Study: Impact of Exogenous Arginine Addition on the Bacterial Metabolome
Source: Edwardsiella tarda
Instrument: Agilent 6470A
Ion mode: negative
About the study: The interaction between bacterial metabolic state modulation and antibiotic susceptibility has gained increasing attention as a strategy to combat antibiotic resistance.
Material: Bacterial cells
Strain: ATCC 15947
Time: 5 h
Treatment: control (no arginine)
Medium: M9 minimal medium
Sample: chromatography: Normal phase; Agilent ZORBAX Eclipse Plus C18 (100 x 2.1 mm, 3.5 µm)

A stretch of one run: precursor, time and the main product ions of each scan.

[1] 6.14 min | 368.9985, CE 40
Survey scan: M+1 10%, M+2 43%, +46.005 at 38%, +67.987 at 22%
m/z|intensidad
178.9917|553
185.0016|254
194.9872|166
205.0076|430
216.9886|933
225.0147|304
240.9870|215
244.9841|870
245.0222|202
252.9877|227
264.9897|999
268.9790|157
280.9802|188
284.9967|489
288.9855|216
328.9802|405
348.9872|387
368.9935|600

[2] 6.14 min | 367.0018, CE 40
m/z|intensidad
92.9943|229
178.9922|385
194.9869|283
198.9979|234
202.9916|589
216.9882|297
222.9998|699
238.9904|290
240.9886|593
243.0088|357
263.0124|238
266.9859|278
278.9826|396
286.9917|242
306.9825|723
326.9838|638
346.9916|660
366.9969|999

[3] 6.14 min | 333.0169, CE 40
m/z|intensidad
140.9947|414
161.0016|297
178.9914|613
188.9964|542
206.9865|384
209.0025|636
216.9886|785
228.9863|404
229.0103|646
244.9814|633
248.9935|293
252.9882|976
264.9860|673
266.9830|356
272.9774|373
273.0016|633
292.9855|999
312.9921|933

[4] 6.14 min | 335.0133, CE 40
m/z|intensidad
115.9193|361
116.9947|306
130.9431|293
178.9922|328
190.9920|459
210.9990|518
216.9889|254
218.9858|213
219.1500|265
223.0759|197
226.9907|341
228.9885|723
231.0068|424
254.9819|236
266.9845|765
274.9926|469
294.9761|818
314.9838|999

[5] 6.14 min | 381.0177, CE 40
m/z|intensidad
152.9953|498
173.0009|424
178.9924|442
190.9920|441
193.0073|462
228.9882|890
252.9885|892
256.9806|999
264.9873|433
272.9977|449
276.9869|711
280.9802|612
292.9793|477
296.9932|528
300.9891|780
320.9939|647
340.9894|885
360.9965|841

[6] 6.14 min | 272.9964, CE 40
m/z|intensidad
92.9946|107
116.9944|301
149.0012|101
164.9958|135
166.9915|275
169.0070|148
178.9921|112
182.9855|89
185.0003|187
186.9981|103
202.9915|93
204.9879|369
205.0078|111
212.9968|223
232.9825|853
233.0032|170
252.9875|915
272.9947|999

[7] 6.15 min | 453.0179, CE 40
m/z|intensidad
92.9948|79
112.9843|999
180.9725|207
221.0625|81
221.0873|66
238.9939|65
240.9873|208
248.9602|350
252.9879|64
268.9819|145
278.9875|77
285.2072|237
288.9919|134
304.9857|96
308.9989|118
392.9836|111
413.0052|74
432.9889|78

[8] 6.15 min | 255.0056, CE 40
m/z|intensidad
68.9945|167
92.9945|540
116.9943|109
128.9946|199
140.9948|149
164.9956|114
166.9920|312
178.9921|165
186.9994|140
187.1336|160
194.9872|487
195.0066|134
204.9884|134
206.9875|226
214.9926|999
215.0128|109
234.9807|123
235.0013|589

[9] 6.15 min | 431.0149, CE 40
m/z|intensidad
78.9579|999
190.9930|702
202.9915|784
218.9865|675
219.9803|627
222.9994|995
226.9925|837
238.9930|691
240.9879|809
243.0068|820
247.0002|812
266.9877|616
278.9867|524
302.9882|632
306.9830|701
350.9914|512
390.9902|652
411.0013|831

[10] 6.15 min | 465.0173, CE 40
m/z|intensidad
78.9578|40
110.9838|30
185.0207|29
252.9879|34
267.2333|44
280.9840|25
295.2640|277
296.2674|999
297.2701|118
300.9895|36
320.9977|25
341.0030|24

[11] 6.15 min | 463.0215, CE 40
m/z|intensidad
78.9577|27
110.9840|21
185.0211|22
295.2642|999

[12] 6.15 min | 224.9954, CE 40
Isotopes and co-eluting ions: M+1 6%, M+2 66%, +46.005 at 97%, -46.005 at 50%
m/z|intensidad
68.9944|46
92.9944|58
108.9895|27
116.9942|45
128.9944|64
130.9909|41
149.0014|27
154.9914|124
156.9896|92
164.9955|73
176.9958|148
184.9846|45
185.0016|101
204.9890|999
205.9920|27
208.9757|183
218.8843|76
224.9978|451

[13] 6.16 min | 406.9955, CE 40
m/z|intensidad
92.9949|313
112.9846|342
135.0440|353
152.9950|526
203.0321|307
218.8658|374
238.9933|331
240.9900|311
242.9877|299
250.9930|292
290.9865|366
302.9893|348
318.9830|346
326.9914|303
346.9924|368
366.9876|467
386.9957|491
407.0008|999

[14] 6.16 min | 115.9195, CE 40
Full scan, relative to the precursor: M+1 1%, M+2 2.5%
m/z|intensidad
99.9245|365
100.9247|7
115.9197|999

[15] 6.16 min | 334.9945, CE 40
m/z|intensidad
115.9195|263
130.9432|289
178.9903|235
190.9921|312
210.9989|375
216.9885|219
218.9848|207
226.9915|271
228.9887|596
231.0028|272
244.9831|176
247.0014|201
254.9849|226
266.9850|639
274.9930|290
294.9765|775
314.9840|926
334.9918|999

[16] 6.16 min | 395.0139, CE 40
m/z|intensidad
102.9476|371
146.9377|492
178.9916|253
190.9282|547
202.9920|438
222.9993|292
226.9933|218
227.2009|999
240.9877|456
247.0005|217
250.9917|464
268.9823|304
270.9993|409
306.9777|361
314.9849|453
334.9770|385
354.9882|433
374.9872|523

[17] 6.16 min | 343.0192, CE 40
m/z|intensidad
68.9945|325
92.9945|338
128.9954|288
138.9094|271
146.9862|445
206.8970|746
214.9917|474
216.9892|377
228.9883|363
235.0008|259
242.9859|362
256.9831|373
262.9926|600
266.9846|266
274.8854|314
283.0037|652
302.9816|999
322.9886|562

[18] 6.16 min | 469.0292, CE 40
m/z|intensidad
78.9580|311
112.9844|171
210.9997|119
214.9912|132
228.9885|123
234.9994|148
262.9909|111
264.9879|999
278.9871|278
283.1917|195
284.9960|737
300.9896|145
305.0032|598
325.0101|487
345.0145|199
364.9789|127
388.9982|126
449.0159|111

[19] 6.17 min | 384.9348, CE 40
m/z|intensidad
92.9947|83
112.9844|999
116.9943|67
180.9721|137
190.9921|77
216.9885|120
220.1071|74
240.9880|312
248.9604|140
260.9952|153
276.9874|86
278.9839|114
281.0042|135
304.9874|90
324.9880|120
339.1812|65
344.9883|99
364.9820|114

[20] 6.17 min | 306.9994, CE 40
m/z|intensidad
92.9945|105
102.9555|215
116.9945|92
152.9957|90
154.9918|81
178.9920|76
190.9920|134
202.9926|67
216.9887|447
218.9866|165
226.9920|187
238.9922|115
240.9887|106
242.9826|78
247.0021|153
266.9848|999
278.9841|70
286.9908|434

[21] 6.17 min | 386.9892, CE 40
m/z|intensidad
202.9919|565
216.9888|516
222.9985|999
238.9925|147
240.9879|169
243.0054|691
254.9845|228
263.0125|611
278.9833|163
282.9816|442
283.0179|263
286.9939|182
302.9882|225
307.0061|193
326.9917|217
346.9960|213
366.9888|176
367.0150|136

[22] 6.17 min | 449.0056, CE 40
m/z|intensidad
92.9948|305
190.9925|271
218.8265|979
218.9865|271
228.9898|455
240.9890|795
252.9896|260
256.9847|439
260.9970|459
264.9867|999
278.9846|270
281.0031|313
281.2494|398
284.9963|629
304.9986|486
324.9960|421
368.9962|348
449.0047|957

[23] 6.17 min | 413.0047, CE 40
m/z|intensidad
200.9958|337
202.9924|247
216.9893|287
218.9917|492
229.0077|259
240.9883|773
248.9974|245
264.9888|326
268.9815|663
288.9862|520
304.9867|254
308.9969|485
324.9898|253
332.9834|378
352.9821|466
372.9902|500
392.9905|361
413.0007|999

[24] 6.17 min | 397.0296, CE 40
m/z|intensidad
90.9321|669
146.9227|555
185.0011|543
192.9281|783
205.0076|453
212.9960|461
218.1647|712
233.0032|999
240.9886|833
252.9884|650
253.0147|598
268.9790|654
288.9866|692
290.9845|715
316.9875|620
336.9888|979
356.9871|791
376.9945|681

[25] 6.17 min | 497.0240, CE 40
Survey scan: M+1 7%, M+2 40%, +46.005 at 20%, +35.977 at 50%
m/z|intensidad
78.9577|238
112.9841|183
214.9917|261
218.8652|912
226.9940|251
240.9886|225
246.9979|287
264.9882|999
284.9948|396
292.9828|728
305.0015|246
312.9891|572
332.9962|589
348.9007|660
352.9999|449
373.0056|317
456.9994|300
478.9283|221

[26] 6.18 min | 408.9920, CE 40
m/z|intensidad
197.0021|170
216.9886|269
224.9962|149
228.9892|172
236.9955|158
245.0038|239
252.9882|450
265.0097|184
280.9851|185
300.9882|251
302.9864|147
304.9818|681
324.9853|269
328.9806|296
348.9888|307
368.9896|269
388.9855|293
408.9946|999

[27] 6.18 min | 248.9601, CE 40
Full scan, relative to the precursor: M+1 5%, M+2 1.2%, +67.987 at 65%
m/z|intensidad
92.9944|22
112.9844|999
116.9945|76
140.9945|31
154.9917|35
161.0010|30
168.9881|21
178.9917|65
180.9722|30
182.9868|57
188.9959|67
198.9980|29
200.9964|25
209.0029|57
228.9884|462

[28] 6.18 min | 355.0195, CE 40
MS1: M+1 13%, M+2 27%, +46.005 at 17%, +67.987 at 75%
m/z|intensidad
92.9944|236
154.9915|253
190.9920|646
204.9889|514
210.9982|999
218.9865|188
226.9913|245
228.9875|367
231.0051|871
251.0127|498
254.9854|203
266.9842|420
270.9808|353
271.0173|210
274.9941|388
294.9813|413
314.9825|569
334.9893|356

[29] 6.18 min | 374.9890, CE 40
m/z|intensidad
92.9941|595
102.9555|999
146.9862|477
178.9924|760
190.9926|451
202.9925|605
218.9862|577
226.9919|560
240.9876|843
250.9935|424
266.9846|584
268.9827|651
274.9928|515
295.0018|470
306.9772|647
314.9913|948
334.9846|775
354.9899|980

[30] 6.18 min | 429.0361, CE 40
m/z|intensidad
197.0015|685
217.0087|633
224.9946|787
240.9867|797
245.0042|999
252.9895|676
256.9846|721
260.9975|472
264.9878|688
265.0158|836
304.9878|723
305.0213|513
324.9924|488
328.9880|666
340.9865|545
368.9908|742
388.9955|719
409.0138|651

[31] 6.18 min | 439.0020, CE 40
m/z|intensidad
92.9944|230
140.9948|196
204.9901|205
216.9898|275
226.9920|197
228.9896|360
246.9997|229
264.9901|260
266.9832|448
274.9916|211
290.9858|197
314.9914|376
338.9896|257
358.9837|231
378.9887|403
398.9977|292
419.0042|339
420.9571|999

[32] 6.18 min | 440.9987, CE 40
m/z|intensidad
174.9556|174
216.9891|197
219.0344|398
228.9891|248
240.9894|206
248.9959|180
257.0027|203
264.9882|195
266.9852|387
314.9868|209
316.9828|819
336.9927|289
340.9885|220
352.9854|168
380.9883|221
400.9913|266
420.9966|287
440.9959|999

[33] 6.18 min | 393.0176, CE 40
m/z|intensidad
200.9965|296
216.9899|408
218.2409|999
240.9872|645
248.9980|270
256.9849|356
264.9879|731
266.9869|424
268.9851|371
272.9980|303
288.9904|322
292.9865|464
304.9874|304
306.9830|309
312.9884|631
332.9921|571
352.9936|694
372.9903|883

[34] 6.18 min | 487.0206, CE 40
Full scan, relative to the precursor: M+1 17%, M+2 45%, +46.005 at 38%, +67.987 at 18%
m/z|intensidad
68.9944|149
218.9595|684
218.9847|179
247.0004|167
250.9922|170
252.9892|304
266.9843|156
272.9944|199
274.9945|148
290.9861|152
302.9860|999
314.9885|166
322.9920|643
342.9978|526
363.0051|368
383.0122|206
426.9947|155
466.9992|176

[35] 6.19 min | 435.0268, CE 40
m/z|intensidad
78.9577|64
110.9840|59
128.9957|37
167.0105|58
178.9922|40
202.9920|58
222.9995|50
240.9887|73
250.9916|49
266.9855|58
267.2328|999
268.9849|43
290.9820|101
310.9893|53
326.9879|41
374.9879|53
394.9903|48
415.0003|45

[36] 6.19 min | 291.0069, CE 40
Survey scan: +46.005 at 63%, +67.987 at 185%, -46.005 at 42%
m/z|intensidad
92.9945|171
116.9945|285
154.9915|241
166.9917|454
180.9884|140
186.9980|612
202.9919|662
204.9888|999
207.0047|269
210.9997|125
222.9998|488
223.0965|379
230.9854|452
240.9884|305
242.9818|145
250.9933|909
270.9804|560
271.0086|453

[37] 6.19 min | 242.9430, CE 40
m/z|intensidad
92.9944|241
116.9945|86
118.9650|166
128.9946|98
146.9601|726
156.9887|33
166.9915|89
174.9552|999
182.9855|67
183.0043|52
194.9872|166
202.9909|290
203.0114|60
214.9921|57
219.9456|34
222.9796|136
222.9975|213
223.0189|40

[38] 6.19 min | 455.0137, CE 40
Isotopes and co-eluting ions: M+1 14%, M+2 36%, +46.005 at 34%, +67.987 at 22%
m/z|intensidad
78.9578|99
202.9924|86
220.1349|104
220.1609|119
222.9978|82
238.9925|75
240.9887|256
290.9860|999
310.9914|424
330.9998|395
351.0043|219
354.9867|98
371.0135|79
374.9885|183
394.9955|130
415.0003|158
435.0090|151
455.0137|420

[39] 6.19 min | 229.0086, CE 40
m/z|intensidad
68.9945|72
92.9945|379
116.9944|95
140.9946|314
142.9917|128
161.0010|348
164.9959|73
168.1468|110
168.9901|158
178.9918|221
180.9888|142
181.0073|317
188.9963|578
208.9834|159
209.0025|601
212.1368|158
218.8456|150
229.0095|999

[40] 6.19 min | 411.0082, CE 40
m/z|intensidad
190.9918|533
206.8963|919
218.9870|490
220.0146|599
222.9986|431
226.9921|545
238.9926|486
246.9978|482
262.9936|493
264.9874|659
266.9840|642
274.8852|950
302.9838|999
310.9954|474
330.9773|864
350.9863|728
370.9865|642
390.9958|897

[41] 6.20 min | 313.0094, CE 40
m/z|intensidad
116.9949|118
140.9948|208
146.9864|282
178.9921|397
188.9965|165
206.9866|218
209.0016|124
216.9889|361
224.9968|135
226.9937|131
228.9872|157
229.0105|130
233.0055|147
244.9820|428
252.9881|999
264.9884|362
272.9948|890
292.9847|711

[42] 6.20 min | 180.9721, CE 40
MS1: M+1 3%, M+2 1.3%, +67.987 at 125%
m/z|intensidad
68.9945|98
92.9185|43
112.9845|999
116.9944|37
130.9913|26
132.9896|62
136.9089|21
140.9950|67
160.9850|87
161.0015|107

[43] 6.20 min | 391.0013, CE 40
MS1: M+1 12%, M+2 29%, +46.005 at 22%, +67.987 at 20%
m/z|intensidad
178.9920|63
190.9919|56
214.9922|69
216.9887|389
218.9346|110
242.9876|60
262.9911|90
264.9879|91
266.9860|999
286.9920|538
290.9849|102
302.9849|175
306.9986|226
310.9946|73
330.9783|185
350.9842|153
370.9917|197
391.0000|360

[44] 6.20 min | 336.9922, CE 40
m/z|intensidad
116.9945|330
166.9915|220
173.0013|210
190.9918|186
193.0071|239
204.9886|441
213.0152|190
228.9879|414
232.9831|616
240.9881|282
252.9886|351
256.9808|531
266.9855|356
268.9808|392
276.9874|561
296.9965|434
316.9868|731
336.9926|999

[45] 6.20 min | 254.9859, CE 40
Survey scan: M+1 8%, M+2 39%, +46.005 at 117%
m/z|intensidad
68.9945|53
92.9945|186
116.9943|36
128.9947|43
140.9945|41
164.9957|26
166.9903|81
178.9921|45
186.9971|33
194.9850|140
195.0051|29
204.9872|34
206.9849|43
214.9924|258
218.9535|30
234.9757|30
235.0007|155
254.9837|999

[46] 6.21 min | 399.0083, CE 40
m/z|intensidad
140.9953|354
178.9929|433
190.9922|564
210.9991|425
214.9916|551
226.9918|404
228.9882|574
231.0073|407
235.0005|642
240.9899|357
252.9873|445
255.0076|556
266.9837|480
290.9840|925
318.9774|999
338.9849|705
358.9884|732
378.9973|751

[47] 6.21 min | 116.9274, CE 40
m/z|intensidad
99.9246|173
100.9247|14
116.9277|999

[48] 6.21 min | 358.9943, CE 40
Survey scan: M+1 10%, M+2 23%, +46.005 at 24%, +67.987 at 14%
m/z|intensidad
92.9945|178
202.9921|114
204.9880|106
222.9994|69
230.9855|90
250.9918|125
252.9880|87
254.9858|999
268.9443|58
271.0012|63
274.9915|283
278.9845|214
290.9843|262
298.9912|137
318.9842|262
338.9910|213
342.9617|112
358.9911|665

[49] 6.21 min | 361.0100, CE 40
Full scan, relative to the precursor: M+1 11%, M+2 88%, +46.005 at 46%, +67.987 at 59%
m/z|intensidad
68.9944|320
112.9843|275
140.9953|144
214.9913|239
216.9886|206
219.9626|266
228.9883|220
244.9837|152
252.9884|859
260.9985|158
264.9874|209
272.9987|328
276.9907|142
280.9852|540
292.9877|152
300.9890|999
320.9950|673
340.9928|590

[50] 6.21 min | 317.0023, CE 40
m/z|intensidad
68.9944|29
112.9845|999
116.9946|39
140.9946|31
173.0014|30
178.9921|28
180.9722|101
190.9920|79
228.9884|130
232.9826|30
240.9874|30
248.9980|46
256.9825|226
266.9865|64
268.9853|43
276.9887|174
284.9736|62
296.9973|168

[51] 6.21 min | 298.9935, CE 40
m/z|intensidad
79.9561|999
82.9595|65
98.9545|397
116.9944|95
150.9877|119
190.9917|118
210.9986|59
214.9933|58
218.9865|137
230.9835|66
232.9834|82
238.9930|187
250.9912|58
259.0032|115
266.9637|93
278.9831|544
282.9949|254
298.9908|515

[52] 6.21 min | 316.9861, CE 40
m/z|intensidad
112.9845|999
116.9946|39
140.9947|34
180.9724|107
190.9920|59
219.1306|34
228.9883|142
232.9820|30
236.9963|32
240.9885|38
248.9972|44
256.9822|209
266.9867|55
268.9839|53
276.9883|171
284.9737|68
288.9895|28
296.9970|146

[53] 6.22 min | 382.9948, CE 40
m/z|intensidad
190.9920|327
210.9987|231
218.9861|306
228.9887|241
238.9926|532
256.9812|244
259.0000|483
266.9844|186
274.9937|174
278.9837|158
279.0080|179
294.9761|134
302.9839|478
314.9845|198
322.9909|329
342.9817|387
362.9931|408
382.9960|999

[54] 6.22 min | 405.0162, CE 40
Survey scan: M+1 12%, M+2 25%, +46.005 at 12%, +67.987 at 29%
m/z|intensidad
190.9913|82
200.8800|93
238.9931|74
240.9887|999
252.9897|72
254.9844|105
260.9953|651
276.9859|107
278.9832|83
281.0022|624
301.0097|295
304.9818|100
321.0175|89
324.9894|153
344.9981|122
364.9905|136
385.0050|128
405.0113|293

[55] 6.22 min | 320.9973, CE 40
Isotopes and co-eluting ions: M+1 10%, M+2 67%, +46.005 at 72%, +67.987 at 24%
m/z|intensidad
92.9945|215
116.9274|496
116.9945|257
166.9917|208
204.9891|275
214.9920|218
216.9888|680
232.9812|282
236.9949|419
240.9882|999
252.9880|699
254.9847|354
260.9986|552
272.9971|301
280.9848|423
281.0057|382
300.9932|740
320.9951|794

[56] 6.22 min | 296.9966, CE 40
m/z|intensidad
68.9945|89
94.9937|78
112.9843|96
116.9946|56
132.9891|59
140.9944|113
152.9950|69
178.9917|89
188.9961|85
190.9919|157
209.0019|85
216.9894|87
228.9885|522
236.9956|124
248.9968|192
256.9825|797
276.9884|608
296.9955|999

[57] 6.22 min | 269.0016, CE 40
m/z|intensidad
68.9945|114
116.9945|125
132.9889|48
140.9946|53
152.9956|55
154.9915|210
172.8850|86
178.9919|122
182.9869|125
188.9962|115
200.8804|116
200.9968|87
204.9884|79
209.0024|135
220.9843|241
228.9886|999
240.9885|148
248.9975|776

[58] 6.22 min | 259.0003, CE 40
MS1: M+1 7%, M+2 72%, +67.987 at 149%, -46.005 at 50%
m/z|intensidad
68.9944|289
92.9946|227
102.9476|265
111.0052|234
118.9938|222
140.9946|162
142.9914|272
146.9374|217
154.9915|215
174.9980|151
188.9971|341
190.9922|691
192.9888|917
199.0000|145
210.9995|243
218.9865|699
230.9842|219
238.9930|999

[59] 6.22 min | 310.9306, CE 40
m/z|intensidad
68.9945|93
118.9649|90
130.9915|70
146.9601|506
174.9554|999
178.9921|77
202.9919|191
204.9888|121
216.9894|95
222.9999|161
230.9860|140
240.9880|114
244.9828|73
250.9935|302
262.9913|70
266.9861|91
271.0039|235
290.9828|527

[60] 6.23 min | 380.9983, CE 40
m/z|intensidad
152.9951|159
178.9918|151
216.9878|198
228.9886|435
244.9836|152
252.9882|554
256.9813|327
264.9883|242
276.9882|339
280.9801|351
290.9841|180
292.9821|243
296.9966|217
300.9876|462
320.9956|396
340.9868|520
360.9951|413
380.9946|999

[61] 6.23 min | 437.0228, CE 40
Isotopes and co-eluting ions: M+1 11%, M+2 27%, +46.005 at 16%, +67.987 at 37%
m/z|intensidad
216.9890|153
240.9889|127
252.9887|794
266.9863|243
268.2365|331
270.9224|331
272.9954|765
293.0027|529
313.0093|415
316.9878|131
333.0147|127
336.9909|174
356.9879|121
376.9901|150
402.9317|130
417.0170|141
418.9595|999
437.0174|323

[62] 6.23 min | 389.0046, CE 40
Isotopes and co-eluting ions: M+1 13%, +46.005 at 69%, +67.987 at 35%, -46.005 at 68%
m/z|intensidad
92.9945|310
154.9920|231
170.9863|173
178.9923|219
214.9940|216
216.9883|505
244.9806|265
252.9882|338
264.9870|317
280.9818|334
284.9953|216
288.9894|289
300.9882|292
308.9847|210
328.9798|616
348.9896|459
368.9958|403
388.9990|999

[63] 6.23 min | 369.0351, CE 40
m/z|intensidad
178.9917|459
185.0013|239
205.0074|341
216.9888|817
225.0152|234
240.9879|331
244.9837|852
245.0198|218
252.9885|269
264.9901|999
268.9812|325
280.9799|265
284.9968|482
288.9854|372
300.9871|219
308.9929|237
328.9808|723
348.9932|529

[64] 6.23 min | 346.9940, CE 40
m/z|intensidad
68.9945|193
112.9846|192
178.9925|140
190.9927|242
202.9925|166
218.9872|190
222.9992|152
238.9921|225
240.9885|489
259.0005|164
266.9840|283
278.9837|401
279.0636|145
286.9907|260
298.9909|138
306.9774|915
326.9832|589
346.9900|999

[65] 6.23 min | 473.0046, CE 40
m/z|intensidad
200.8804|304
221.0016|207
240.9891|377
252.9893|294
260.9935|200
264.9881|227
276.9896|250
290.9872|208
300.9912|194
328.9810|829
348.9889|578
368.9958|363
372.9902|194
392.9833|227
412.9886|291
432.9907|266
453.0023|448
473.0088|999

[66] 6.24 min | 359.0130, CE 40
m/z|intensidad
68.9945|67
92.9944|183
166.9904|57
202.9923|130
204.9886|99
222.9990|65
230.9845|92
240.9884|79
250.9919|149
252.9873|103
254.9857|999
274.9919|334
278.9834|199
290.9831|273
298.9921|163
318.9760|277
338.9860|204
342.9614|114

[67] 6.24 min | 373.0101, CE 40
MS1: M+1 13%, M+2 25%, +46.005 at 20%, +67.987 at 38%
m/z|intensidad
154.9918|78
178.9916|165
216.9885|131
218.7649|120
226.9934|79
228.9887|999
240.9891|70
248.9952|806
264.9877|285
266.9846|191
269.0027|557
284.9970|91
289.0101|227
292.9811|248
312.9900|277
332.9977|268
352.9917|246
373.0049|541

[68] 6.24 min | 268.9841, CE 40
m/z|intensidad
68.9944|185
116.9946|138
140.9946|69
154.9915|222
172.8848|79
178.9920|135
182.9865|130
188.9959|93
200.8801|140
200.9958|100
204.9884|151
209.0025|144
218.2673|97
220.9828|210
228.9885|978
240.9892|190
248.9974|786
268.9844|999

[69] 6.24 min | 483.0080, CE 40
m/z|intensidad
216.9888|183
238.9923|416
240.9897|375
252.9897|365
258.9982|475
268.9848|250
272.9943|210
279.0062|569
285.2046|380
290.9844|999
299.0128|510
318.9817|936
338.9827|530
339.0254|236
358.9897|437
378.9998|342
442.9932|231
483.0073|622

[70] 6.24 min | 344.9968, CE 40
m/z|intensidad
140.9944|145
190.9924|254
200.9962|104
214.9929|111
218.9865|208
221.0028|151
228.9886|348
238.9930|128
240.9865|149
245.0034|109
256.9818|497
264.9881|999
276.9883|303
278.9818|187
284.9963|588
296.9967|105
304.9864|829
324.9872|847

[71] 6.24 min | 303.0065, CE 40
m/z|intensidad
92.9946|147
116.9943|112
154.9914|114
166.9917|166
178.9918|175
194.9864|115
198.9982|146
202.9921|121
214.9921|284
216.9887|689
219.0066|114
223.0011|178
235.0006|176
242.9831|239
254.9840|317
262.9907|349
282.9765|999
284.9734|106

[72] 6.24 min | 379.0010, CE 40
m/z|intensidad
68.9942|97
112.9845|83
146.9601|500
174.9551|999
202.9924|85
240.9890|119
242.9433|201
250.9918|127
252.9874|135
268.9825|95
270.9999|99
278.9835|106
290.9841|335
298.9916|169
318.9841|303
338.9839|274
358.9911|239
378.9984|451

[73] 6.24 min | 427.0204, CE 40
m/z|intensidad
214.9929|728
234.9990|484
242.9866|390
250.9936|394
252.9897|557
258.9993|447
262.9923|758
282.9990|999
290.9848|647
303.0059|429
318.9801|609
326.9912|494
338.9892|411
346.9811|596
358.9933|701
366.9807|641
386.9941|707
406.9957|665

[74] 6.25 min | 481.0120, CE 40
m/z|intensidad
78.9578|309
202.9926|388
218.2672|513
240.9884|674
246.9997|314
252.9898|614
253.2174|390
268.9852|432
272.9961|663
276.9903|562
288.9904|400
290.9866|590
296.9946|496
317.0009|489
337.0016|519
400.9985|356
461.0076|559
481.0081|999
